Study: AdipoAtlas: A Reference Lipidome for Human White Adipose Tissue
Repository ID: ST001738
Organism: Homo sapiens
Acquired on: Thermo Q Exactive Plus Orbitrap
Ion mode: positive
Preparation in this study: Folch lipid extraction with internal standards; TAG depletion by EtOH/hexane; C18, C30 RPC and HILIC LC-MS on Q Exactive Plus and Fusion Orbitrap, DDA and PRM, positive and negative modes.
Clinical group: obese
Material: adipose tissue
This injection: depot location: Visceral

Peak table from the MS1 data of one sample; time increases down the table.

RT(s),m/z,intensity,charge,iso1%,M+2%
447,650.440,5.1e5,1,27,-
448,573.709,3.8e5,3,98,-
449,801.685,2.0e5,-,-,-
452,817.717,4.1e5,1,61,-
452,789.685,1.4e6,1,50,-
453,211.013,9.0e5,-,-,-
454,761.654,1.5e6,1,42,11
454,158.973,7.3e5,-,-,-
454,533.341,2.8e5,-,-,-
454,803.701,2.4e5,-,-,-
455,731.607,3.1e5,1,51,-
455,160.023,2.2e5,-,-,-
455,496.304,3.5e5,2,53,-
455,184.073,2.9e5,-,-,-
457,425.312,1.4e6,2,48,-
457,851.641,9.9e5,1,52,9
457,849.625,5.8e5,1,51,-
457,825.685,5.7e5,1,58,-
457,839.701,5.4e5,1,60,-
457,755.604,5.1e5,1,49,-
457,849.682,3.1e5,1,45,-
457,434.298,2.5e5,2,38,-
457,170.027,2.0e5,-,-,-
457,747.638,1.9e5,1,35,-
457,842.720,3.8e5,-,-,-
457,911.653,2.3e5,-,-,-
457,836.168,2.2e5,1,31,-
458,214.095,4.6e5,-,-,-
458,831.652,2.0e5,2,150,-
458,833.159,4.0e5,-,-,-
458,435.808,3.2e5,-,-,-
458,417.323,2.2e5,-,-,-
459,836.670,2.7e6,1,23,-
459,830.033,2.4e5,-,-,-
459,719.606,3.9e5,1,44,-
459,419.311,3.4e5,-,-,-
459,436.304,2.1e5,2,59,-
460,827.700,1.9e6,1,54,13
460,797.654,7.0e5,1,61,-
460,418.331,3.3e5,2,75,-
